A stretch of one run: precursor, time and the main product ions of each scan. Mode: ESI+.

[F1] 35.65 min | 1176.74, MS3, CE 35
557.2606,177; 883.0985,245; 898.6013,718; 972.4495,70; 974.9330,949; 1029.1703,385; 1037.0583,446; 1039.2987,999; 1047.7466,427; 1060.6729,602; 1092.8804,400; 1104.7584,288; 1112.2443,787; 1150.5601,154

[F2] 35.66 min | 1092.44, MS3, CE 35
464.4263,273; 477.3919,160; 503.4545,253; 707.7444,341; 737.7547,194; 764.2744,487; 812.8890,221; 821.6694,161; 826.5647,360; 865.7644,335; 871.6313,295; 905.5470,624; 907.3846,511; 908.2130,259; 940.0110,684; 964.4249,222; 975.4946,167; 991.0601,304; 999.6492,194; 1018.2769,323; 1028.0393,360; 1044.1532,218; 1052.3710,197; 1069.1643,161; 1074.1301,206; 1075.1251,820; 1078.0237,743; 1083.1688,999

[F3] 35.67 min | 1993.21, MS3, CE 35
1410.9192,30; 1746.1182,165; 1755.0054,25; 1875.2361,26; 1878.8279,69; 1882.1794,151; 1890.9333,61; 1896.1899,25; 1903.2898,92; 1904.3420,29; 1911.8967,34; 1914.3660,34; 1931.4790,280; 1935.3396,793; 1940.4368,40; 1942.2166,96; 1944.5774,830; 1945.3752,61; 1951.7212,310; 1953.4241,264; 1961.2725,98; 1967.0710,75; 1974.5374,139; 1976.8220,999; 1977.9749,590; 1981.4978,23; 1988.8640,39; 1989.8479,45

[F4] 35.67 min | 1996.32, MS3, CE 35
1756.9802,73; 1798.9517,76; 1818.8164,63; 1857.2112,46; 1883.1335,87; 1885.2917,117; 1886.0750,33; 1895.2449,466; 1897.0237,65; 1908.2683,359; 1912.1506,150; 1919.7483,214; 1920.4084,47; 1923.3198,72; 1939.0608,833; 1942.4717,80; 1955.4661,45; 1959.5869,253; 1962.9163,35; 1964.4622,43; 1966.5129,130; 1968.7446,187; 1969.3481,50; 1982.1072,77; 1985.0039,69; 1986.1506,34; 1988.5571,38; 1993.6526,999

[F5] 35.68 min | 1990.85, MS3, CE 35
1758.3684,319; 1838.0486,120; 1858.7107,68; 1872.4756,66; 1875.9241,37; 1894.3303,61; 1909.0081,55; 1914.8691,288; 1920.9602,66; 1924.5818,215; 1925.6902,110; 1927.2317,132; 1932.5151,83; 1936.9604,79; 1939.6802,45; 1942.5813,339; 1949.5769,69; 1954.5713,36; 1958.7046,76; 1962.0266,999; 1964.5222,102; 1970.7610,126; 1974.6428,302; 1976.5161,39; 1982.5469,55; 1984.1199,184; 1986.3635,260; 1987.5466,415

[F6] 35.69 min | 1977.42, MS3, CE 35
598.1251,29; 1846.7363,115; 1849.4827,73; 1869.4490,70; 1886.5242,83; 1892.3096,131; 1893.4189,21; 1902.8689,342; 1905.2500,20; 1910.3098,35; 1912.4961,697; 1913.1184,852; 1919.9800,21; 1923.1814,70; 1925.3081,25; 1926.6272,124; 1931.9971,67; 1934.5769,98; 1946.6780,71; 1951.5129,997; 1954.2417,31; 1954.9326,999; 1956.8855,29; 1959.4143,44; 1970.6570,77; 1971.4446,36; 1974.0137,113; 1975.3416,23

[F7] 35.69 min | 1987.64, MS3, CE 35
872.5570,34; 1711.2036,35; 1724.1619,26; 1835.4634,36; 1840.5396,207; 1861.5537,81; 1863.6521,130; 1871.3059,65; 1874.2666,28; 1884.0417,24; 1885.7319,24; 1887.0181,36; 1888.9456,107; 1912.2971,90; 1913.7844,214; 1918.1863,64; 1920.8206,142; 1922.2947,71; 1923.3601,107; 1933.1382,28; 1945.6033,999; 1949.9067,292; 1964.1931,61; 1967.0671,336; 1973.5227,50; 1976.5774,361; 1981.2405,50; 1982.2788,66

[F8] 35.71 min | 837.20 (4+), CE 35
561.3400,120; 664.4935,156; 721.2162,122; 745.3436,111; 808.3446,93; 926.6965,104; 928.8293,999; 929.5676,189; 930.4119,76; 961.5724,218; 993.8389,105; 1000.1262,79; 1002.1699,96; 1026.1167,178; 1076.6222,106; 1077.7286,86; 1308.3639,70; 1354.6742,79; 1689.5543,84; 1885.8392,482; 1895.8890,145; 1933.3558,129; 1942.1097,130; 1966.2684,104; 1973.8040,349; 1984.0524,203; 1991.3713,183; 1992.6910,163

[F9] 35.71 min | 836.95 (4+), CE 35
561.4595,139; 664.2312,156; 696.8425,63; 721.1052,161; 783.6378,82; 791.1695,59; 804.1966,75; 808.0746,379; 809.0816,47; 926.4030,56; 928.7822,999; 961.1462,609; 993.5803,282; 995.9308,54; 1025.8364,137; 1077.1343,167; 1885.3636,208; 1905.5219,53; 1919.2449,56; 1939.4192,422; 1950.8719,55; 1952.6302,61; 1957.0966,68; 1959.8702,237; 1980.6881,128; 1986.7219,194; 1989.0475,324; 1996.0886,47

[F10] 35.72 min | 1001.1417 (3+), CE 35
679.0170,176; 805.6033,149; 835.4893,243; 909.3768,101; 928.5630,164; 929.5330,126; 951.3009,233; 957.5455,180; 972.1731,393; 989.2997,116; 1055.1290,108; 1059.6692,167; 1083.9470,581; 1084.7124,117; 1146.6328,115; 1158.7128,184; 1159.8464,134; 1332.6876,205; 1333.7677,134; 1356.7338,254; 1645.7937,103; 1935.1453,188; 1939.8046,348; 1959.2069,999; 1965.0914,752; 1972.4725,158; 1976.7009,584; 1989.8925,364

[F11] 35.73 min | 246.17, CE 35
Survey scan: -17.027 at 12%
84.9107,237; 144.1218,13; 168.0818,15; 186.9947,999; 204.8668,19; 228.2049,29; 229.0683,16; 231.1630,14

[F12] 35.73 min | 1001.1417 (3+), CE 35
649.0401,311; 679.1927,474; 805.7736,258; 823.8075,248; 835.7520,851; 928.6998,596; 929.6301,418; 945.0659,340; 957.2023,254; 963.3560,405; 972.2344,999; 989.3267,279; 1059.6140,580; 1060.7826,302; 1084.6340,270; 1146.6476,526; 1147.7943,369; 1177.7223,271; 1332.8224,810; 1356.8391,499; 1645.8846,265; 1646.9333,281; 1669.8434,372; 1670.8235,260; 1905.9374,796; 1923.1829,669; 1980.0198,807; 1998.8381,722

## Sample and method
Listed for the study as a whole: food metagenome, blank sample
MS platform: LTQ-FT (Thermo Fisher Scientific)
Sample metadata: food: Pork sausage Vienna; organism: food metagenome
Project: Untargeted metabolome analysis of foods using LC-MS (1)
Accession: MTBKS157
